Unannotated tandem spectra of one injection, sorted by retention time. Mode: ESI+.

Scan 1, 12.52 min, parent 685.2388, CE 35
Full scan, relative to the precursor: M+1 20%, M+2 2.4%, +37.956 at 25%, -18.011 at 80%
225.1882 = 201
325.1638 = 248
344.7726 = 296
355.7241 = 138
370.1086 = 699
450.8979 = 264
486.9205 = 593
492.1765 = 217
504.4506 = 216
522.0383 = 247
523.3419 = 232
541.1841 = 138
547.1700 = 169
648.8433 = 295
666.9023 = 1000

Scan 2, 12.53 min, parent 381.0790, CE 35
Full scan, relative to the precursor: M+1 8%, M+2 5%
183.1093 = 93
189.0280 = 33
201.0174 = 366
209.1377 = 39
216.7802 = 36
218.9523 = 799
245.2733 = 46
275.3289 = 63
276.1205 = 49
290.1557 = 1000
291.1279 = 46
321.3481 = 39
343.8089 = 43
363.2584 = 115
369.3520 = 39

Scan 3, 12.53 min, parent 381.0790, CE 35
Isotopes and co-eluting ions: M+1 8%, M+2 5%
221.0012 = 586
291.2072 = 1000
292.0690 = 108
294.2752 = 159
301.1353 = 151
341.3944 = 125
354.8579 = 100

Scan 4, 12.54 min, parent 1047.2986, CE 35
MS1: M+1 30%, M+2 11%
851.4064 = 1000

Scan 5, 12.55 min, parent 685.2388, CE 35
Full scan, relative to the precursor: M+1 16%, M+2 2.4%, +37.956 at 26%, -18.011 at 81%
324.9752 = 562
469.0857 = 241
486.5735 = 571
503.1797 = 458
513.1938 = 323
523.0577 = 836
528.3488 = 658
546.1135 = 323
595.8453 = 268
648.6353 = 405
666.8244 = 1000

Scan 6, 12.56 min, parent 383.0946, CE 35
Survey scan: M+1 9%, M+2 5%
143.1144 = 205
198.9791 = 205
200.9909 = 116
202.8607 = 143
220.9355 = 885
254.9406 = 61
284.7785 = 143
291.0687 = 1000
292.1448 = 548
329.3391 = 107
338.3292 = 249
352.2584 = 98
359.1027 = 89
363.9941 = 116
366.2446 = 107
372.9282 = 143

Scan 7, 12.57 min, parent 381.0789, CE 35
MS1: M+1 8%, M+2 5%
183.1270 = 183
189.2276 = 50
199.8995 = 45
201.0598 = 137
209.9630 = 50
219.0130 = 604
235.0843 = 59
267.3111 = 124
275.1673 = 129
276.1494 = 314
290.0818 = 1000
310.1917 = 50
344.1073 = 78
357.1042 = 31
363.3419 = 69

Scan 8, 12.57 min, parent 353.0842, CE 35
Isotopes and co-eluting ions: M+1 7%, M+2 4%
147.1495 = 145
169.0955 = 145
178.9332 = 214
189.1055 = 1000
190.0994 = 451
204.8122 = 145
216.9825 = 155
241.3065 = 145
305.1080 = 115
316.0839 = 96
317.3624 = 202
324.2935 = 174
334.2198 = 360
335.1967 = 877

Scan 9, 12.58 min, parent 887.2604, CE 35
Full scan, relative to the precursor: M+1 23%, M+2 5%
738.6677 = 1000

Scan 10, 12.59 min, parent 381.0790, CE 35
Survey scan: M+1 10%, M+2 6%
183.1753 = 111
190.9809 = 102
201.1029 = 198
204.9091 = 95
208.9848 = 120
210.0379 = 102
219.0463 = 1000
275.1624 = 572
276.1450 = 180
289.0910 = 231
290.0814 = 754
290.9910 = 129
363.3658 = 102

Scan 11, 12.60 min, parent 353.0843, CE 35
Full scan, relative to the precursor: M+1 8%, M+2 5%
189.0731 = 1000
190.1116 = 360
196.0982 = 225
207.1423 = 321
232.8082 = 263
240.2187 = 244
251.1913 = 283
261.8425 = 506
324.0667 = 341
334.2787 = 542
335.2433 = 600

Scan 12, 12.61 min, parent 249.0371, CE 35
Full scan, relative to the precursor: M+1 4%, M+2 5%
104.0050 = 33
114.9133 = 213
115.9750 = 36
122.1261 = 48
131.9698 = 33
151.1554 = 74
159.0406 = 40
172.9296 = 377
174.9851 = 128
202.0664 = 40
203.1613 = 84
205.1048 = 40
211.9775 = 41
213.0068 = 466
214.1110 = 132
225.0264 = 40
230.1307 = 822
231.0732 = 1000
232.0358 = 80

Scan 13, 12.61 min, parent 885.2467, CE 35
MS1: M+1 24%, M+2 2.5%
542.9011 = 1000
603.1238 = 919
722.9830 = 843
867.3616 = 920

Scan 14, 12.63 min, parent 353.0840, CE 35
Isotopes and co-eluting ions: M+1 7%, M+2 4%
175.2225 = 339
188.9997 = 722
190.1223 = 1000
229.9521 = 223
241.9347 = 385
248.9128 = 201
261.3262 = 493
262.8434 = 293
270.2509 = 316
334.1748 = 270
335.2783 = 923

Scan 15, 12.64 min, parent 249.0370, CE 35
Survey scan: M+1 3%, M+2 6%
103.9665 = 50
111.0593 = 71
115.0095 = 51
119.9496 = 74
121.9101 = 41
163.9197 = 121
169.9365 = 41
172.9580 = 543
181.9832 = 36
186.1462 = 110
187.9996 = 133
189.1141 = 41
202.0430 = 143
203.0843 = 74
204.8439 = 161
207.2123 = 74
221.2801 = 131
222.9146 = 27
230.2362 = 899
231.0899 = 1000
232.1532 = 65

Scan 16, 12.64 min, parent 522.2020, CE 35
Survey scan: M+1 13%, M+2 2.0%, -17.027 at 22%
298.3292 = 162
339.2579 = 516
340.2490 = 325
342.1290 = 123
360.1571 = 314
364.9039 = 382
486.9374 = 111
504.7182 = 1000

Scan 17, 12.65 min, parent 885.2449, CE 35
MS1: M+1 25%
466.2398 = 1000
513.3889 = 383
571.1806 = 651
739.9231 = 376

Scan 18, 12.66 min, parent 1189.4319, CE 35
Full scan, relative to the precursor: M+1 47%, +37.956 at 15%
985.1012 = 1000
1091.0742 = 810

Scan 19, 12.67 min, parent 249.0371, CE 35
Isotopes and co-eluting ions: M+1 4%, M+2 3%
117.9441 = 31
151.8975 = 31
158.1908 = 25
162.9975 = 28
173.0767 = 437
174.0260 = 100
186.0277 = 104
188.8431 = 114
191.1563 = 25
193.0423 = 67
194.2370 = 46
203.1570 = 87
205.2262 = 67
206.8668 = 78
212.0199 = 33
218.1325 = 22
225.0096 = 75
226.1449 = 67
230.1856 = 417
231.0681 = 1000

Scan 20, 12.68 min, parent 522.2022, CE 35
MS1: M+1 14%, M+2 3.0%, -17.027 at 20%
311.7635 = 161
339.2400 = 425
340.1400 = 1000
343.0144 = 456
349.2466 = 120
476.8101 = 206
486.3517 = 204
504.1778 = 232

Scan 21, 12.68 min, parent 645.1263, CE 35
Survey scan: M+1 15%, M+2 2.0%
303.2388 = 10
337.0847 = 219
343.3541 = 10
437.0744 = 15
443.3986 = 17
453.4047 = 10
469.2347 = 155
479.1013 = 1000
535.6303 = 18
541.3768 = 16
543.2492 = 198
544.2433 = 470
599.2123 = 11
609.3474 = 10
627.1054 = 24

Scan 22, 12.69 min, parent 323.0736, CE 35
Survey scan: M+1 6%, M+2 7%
147.1325 = 81
151.9947 = 72
159.1275 = 175
160.1079 = 1000
179.0138 = 120
186.0697 = 138
204.0740 = 148
213.8752 = 119
222.2474 = 157
230.8897 = 525
242.0296 = 138
243.1141 = 110
250.9813 = 182
263.0735 = 148
266.3119 = 82
274.8273 = 72
276.2624 = 120
277.1639 = 396
279.1443 = 196
294.1506 = 72
304.0276 = 129
304.9913 = 545

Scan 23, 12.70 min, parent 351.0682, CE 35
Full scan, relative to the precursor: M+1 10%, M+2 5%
108.9314 = 35
164.9715 = 24
187.0101 = 37
188.0463 = 171
189.0264 = 1000
204.2206 = 22
230.9425 = 33
245.1942 = 16
253.9362 = 22
279.0931 = 25
288.1667 = 27
290.2172 = 18
304.9144 = 24
314.8806 = 20
332.1583 = 90
333.3710 = 168

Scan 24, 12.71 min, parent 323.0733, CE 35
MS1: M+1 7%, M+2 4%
159.0838 = 228
160.0988 = 497
164.8758 = 200
186.0645 = 165
199.7962 = 129
204.0192 = 367
208.0955 = 105
219.2490 = 120
230.9546 = 380
247.0509 = 165
250.9678 = 163
256.2375 = 233
277.0106 = 166
279.0592 = 105
280.1108 = 81
304.1677 = 497
305.2281 = 1000
313.8983 = 226

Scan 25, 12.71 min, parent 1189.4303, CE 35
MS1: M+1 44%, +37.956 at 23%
1042.5254 = 1000

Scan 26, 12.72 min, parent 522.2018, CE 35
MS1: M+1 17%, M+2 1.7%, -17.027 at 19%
145.0364 = 479
236.8538 = 412
298.7599 = 340
307.0253 = 373
339.3378 = 305
340.2335 = 686
360.1981 = 1000
370.7839 = 824
384.1632 = 358
479.0117 = 375
505.1805 = 375

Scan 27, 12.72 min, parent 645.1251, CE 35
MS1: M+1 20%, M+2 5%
303.2078 = 13
337.0643 = 283
367.3973 = 16
378.9387 = 22
382.9941 = 12
469.2981 = 237
479.1404 = 1000
543.1933 = 175
544.2894 = 687
562.7515 = 14
601.1907 = 15
627.5026 = 27

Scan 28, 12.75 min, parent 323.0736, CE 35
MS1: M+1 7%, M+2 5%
129.0102 = 127
158.9967 = 304
160.0453 = 842
161.1523 = 143
162.9763 = 143
186.0472 = 144
201.9290 = 309
203.8853 = 583
226.0763 = 176
232.8610 = 160
235.2694 = 160
237.0988 = 160
251.1184 = 258
262.2976 = 273
269.0480 = 209
277.0687 = 193
280.1430 = 226
286.2636 = 162
287.3484 = 179
304.1472 = 1000
305.1129 = 616
308.2608 = 143

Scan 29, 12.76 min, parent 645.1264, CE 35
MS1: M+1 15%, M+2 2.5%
204.0085 = 58
303.0275 = 12
337.2442 = 165
444.8764 = 13
463.1293 = 30
469.1951 = 243
479.2281 = 1000
482.2136 = 32
511.2391 = 13
543.2447 = 211
544.2890 = 852
563.2422 = 18
595.6623 = 20
608.8284 = 19
627.3703 = 36

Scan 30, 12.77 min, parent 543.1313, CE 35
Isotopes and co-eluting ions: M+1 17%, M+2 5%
363.3378 = 18
365.1529 = 23
381.1472 = 558
382.1412 = 980
383.1285 = 1000
527.1253 = 10

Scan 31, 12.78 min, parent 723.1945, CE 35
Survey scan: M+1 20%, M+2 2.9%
381.0825 = 1000
434.1241 = 745
441.0822 = 555

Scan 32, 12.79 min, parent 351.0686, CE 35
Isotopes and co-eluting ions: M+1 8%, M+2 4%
109.0034 = 127
127.0834 = 133
169.0065 = 553
170.0208 = 200
185.7982 = 86
187.1744 = 615
188.2108 = 548
189.0733 = 1000
243.0050 = 66
260.1515 = 66
284.7752 = 79
307.1165 = 59
333.3609 = 146

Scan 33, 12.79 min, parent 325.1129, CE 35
126.9326 = 25
144.9036 = 46
162.9552 = 96
212.0924 = 33
253.0662 = 16
258.7504 = 30
268.1393 = 1000
269.1595 = 220
271.0363 = 57
288.8830 = 203
307.1154 = 23

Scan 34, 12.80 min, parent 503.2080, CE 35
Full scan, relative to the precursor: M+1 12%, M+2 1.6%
161.0042 = 1000
311.2486 = 45
325.0913 = 31
347.3023 = 136
374.3919 = 41

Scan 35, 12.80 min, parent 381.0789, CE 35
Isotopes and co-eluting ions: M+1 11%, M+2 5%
201.0215 = 924
202.0818 = 19
219.0397 = 1000
220.0135 = 37

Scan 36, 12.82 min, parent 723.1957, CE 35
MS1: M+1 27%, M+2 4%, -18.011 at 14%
336.7776 = 402
378.4595 = 1000
381.1562 = 365
501.1322 = 364
561.3106 = 858
687.2437 = 630

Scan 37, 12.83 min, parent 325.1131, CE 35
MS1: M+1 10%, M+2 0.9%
96.8737 = 28
108.9792 = 15
126.9709 = 102
144.9639 = 190
162.9086 = 309
212.1552 = 18
216.9230 = 28
223.0303 = 20
240.9946 = 11
247.0287 = 29
253.0883 = 73
257.9825 = 18
258.9218 = 130
268.1331 = 757
269.1827 = 189
271.0173 = 312
288.8219 = 1000
306.9333 = 80

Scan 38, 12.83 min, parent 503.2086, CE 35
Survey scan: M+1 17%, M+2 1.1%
161.1823 = 1000
374.4273 = 286

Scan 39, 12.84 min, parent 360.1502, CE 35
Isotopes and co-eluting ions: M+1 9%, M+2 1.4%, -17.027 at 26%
127.1138 = 32
144.8487 = 30
162.8135 = 28
179.9739 = 29
181.1689 = 14
182.9683 = 13
198.1349 = 71
276.8088 = 23
288.9978 = 101
299.7682 = 23
307.0167 = 48
323.0677 = 15
324.1714 = 91
324.9438 = 1000
341.6624 = 123
342.2847 = 72
342.9308 = 800

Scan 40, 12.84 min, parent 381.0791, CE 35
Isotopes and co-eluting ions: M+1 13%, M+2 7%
201.0114 = 1000
218.9745 = 889

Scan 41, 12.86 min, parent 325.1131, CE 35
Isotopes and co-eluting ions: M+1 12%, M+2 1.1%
96.9792 = 21
108.9044 = 14
126.9783 = 103
144.9889 = 158
162.9359 = 263
199.0426 = 17
216.9633 = 22
223.0338 = 29
229.0204 = 13
247.0578 = 40
253.0185 = 83
258.8633 = 136
268.1536 = 156
269.2091 = 35
271.0999 = 288
288.8068 = 1000
307.0301 = 80

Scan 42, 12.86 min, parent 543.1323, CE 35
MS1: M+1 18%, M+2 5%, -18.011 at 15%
363.1691 = 220
381.1128 = 1000

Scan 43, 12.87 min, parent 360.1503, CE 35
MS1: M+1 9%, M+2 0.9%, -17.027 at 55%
198.1164 = 73
236.2539 = 50
260.1414 = 92
307.1838 = 50
324.2886 = 105
324.9071 = 1000
342.9609 = 632

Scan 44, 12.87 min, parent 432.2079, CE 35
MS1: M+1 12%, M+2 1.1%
162.7285 = 1000
259.6992 = 636
324.6021 = 721
368.3288 = 853

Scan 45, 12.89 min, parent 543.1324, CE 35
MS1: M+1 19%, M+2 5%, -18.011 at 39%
363.1149 = 251
381.1232 = 1000

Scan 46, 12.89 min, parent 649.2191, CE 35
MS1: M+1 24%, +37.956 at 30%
271.0624 = 177
288.8863 = 394
306.7535 = 50
325.0537 = 1000
366.8604 = 68
423.1055 = 50
469.1823 = 96
485.3778 = 180
486.8969 = 822

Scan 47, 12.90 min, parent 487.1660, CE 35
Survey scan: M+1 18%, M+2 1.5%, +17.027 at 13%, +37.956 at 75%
145.0860 = 60
270.8388 = 160
289.1203 = 181
322.7233 = 52
324.9323 = 1000

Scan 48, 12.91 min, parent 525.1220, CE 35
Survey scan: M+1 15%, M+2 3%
354.2466 = 13
363.0764 = 1000

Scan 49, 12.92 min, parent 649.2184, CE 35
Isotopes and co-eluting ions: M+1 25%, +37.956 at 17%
199.0542 = 25
226.0631 = 31
253.3082 = 65
271.0262 = 74
277.0063 = 28
288.2480 = 28
289.1251 = 43
306.7307 = 42
323.0560 = 31
324.9560 = 1000
485.8348 = 56
486.9363 = 372
578.1019 = 59

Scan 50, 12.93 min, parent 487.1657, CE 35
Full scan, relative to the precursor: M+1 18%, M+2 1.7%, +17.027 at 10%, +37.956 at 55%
288.9323 = 652
306.8180 = 68
324.9555 = 1000
352.9034 = 35
375.3520 = 67

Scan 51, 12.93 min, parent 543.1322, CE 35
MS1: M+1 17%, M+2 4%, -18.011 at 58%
363.0562 = 258
381.0948 = 1000

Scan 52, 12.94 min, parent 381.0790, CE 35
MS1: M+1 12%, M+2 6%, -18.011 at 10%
200.9892 = 1000
202.0713 = 19
218.9491 = 943

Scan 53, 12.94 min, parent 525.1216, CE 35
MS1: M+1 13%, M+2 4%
363.0887 = 1000

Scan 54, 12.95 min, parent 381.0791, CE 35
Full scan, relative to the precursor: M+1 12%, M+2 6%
200.9818 = 1000
219.0434 = 917

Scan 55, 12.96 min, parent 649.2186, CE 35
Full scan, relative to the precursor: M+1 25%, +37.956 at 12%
253.2818 = 29
258.9590 = 94
271.2110 = 167
288.7855 = 93
325.0472 = 1000
325.7530 = 27
444.4683 = 25
450.4684 = 27
486.6999 = 419
487.3462 = 19
591.6945 = 23

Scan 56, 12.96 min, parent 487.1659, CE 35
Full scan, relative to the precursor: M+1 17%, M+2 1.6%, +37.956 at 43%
162.4021 = 34
288.8767 = 231
325.0462 = 1000
431.4157 = 31

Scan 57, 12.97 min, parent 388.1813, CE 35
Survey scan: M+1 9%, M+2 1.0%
127.0607 = 170
144.8849 = 178
208.1117 = 267
226.0441 = 104
276.8765 = 66
288.0852 = 92
288.9799 = 254
306.7660 = 212
324.8912 = 1000

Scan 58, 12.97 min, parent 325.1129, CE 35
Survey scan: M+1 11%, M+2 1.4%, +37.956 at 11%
96.9043 = 21
126.9558 = 87
144.9898 = 148
162.8475 = 337
199.0506 = 11
216.8735 = 17
222.9737 = 21
229.0713 = 15
241.0111 = 14
247.0997 = 28
252.9579 = 64
258.1646 = 17
258.8661 = 110
268.1483 = 65
269.1627 = 268
270.9937 = 367
289.0115 = 1000
290.0135 = 13
306.9893 = 103

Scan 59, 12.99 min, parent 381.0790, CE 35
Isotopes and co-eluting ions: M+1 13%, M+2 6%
201.0054 = 942
218.9139 = 1000
337.4458 = 17

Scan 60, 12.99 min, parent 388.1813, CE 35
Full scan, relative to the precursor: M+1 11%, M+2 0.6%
126.9566 = 213
144.8355 = 332
162.9973 = 209
208.0908 = 383
226.1098 = 191
253.0398 = 76
258.7277 = 61
288.8451 = 589
324.0425 = 65
324.8525 = 1000

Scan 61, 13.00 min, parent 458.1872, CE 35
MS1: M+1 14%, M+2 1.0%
324.3702 = 494
416.4326 = 1000

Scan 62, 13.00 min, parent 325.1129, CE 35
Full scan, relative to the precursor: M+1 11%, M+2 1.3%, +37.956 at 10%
96.8997 = 11
108.9422 = 15
126.9979 = 80
144.9739 = 120
162.9188 = 298
216.9631 = 20
223.0553 = 18
240.9599 = 16
247.0491 = 21
253.0028 = 64
258.7587 = 135
268.1884 = 81
269.2537 = 383
271.0890 = 269
288.7644 = 1000
289.9022 = 38
307.0557 = 95

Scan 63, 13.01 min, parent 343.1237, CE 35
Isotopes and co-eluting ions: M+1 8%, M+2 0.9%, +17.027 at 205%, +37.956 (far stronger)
180.1174 = 281
180.8110 = 89
217.2419 = 108
253.8305 = 80
259.1215 = 125
289.0447 = 144
289.9704 = 351
314.1969 = 98
315.6749 = 99
324.6808 = 1000
326.1456 = 524

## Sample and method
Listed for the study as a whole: Petroselinum crispum, blank sample
Acquired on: LTQ-FT (Thermo Fisher Scientific)
This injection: cultivar: Paramount; treatment: cultivation shelf grown, 34S labeled; tissue: shoot; organism: Petroselinum crispum
Data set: LC-MS analysis of parsley
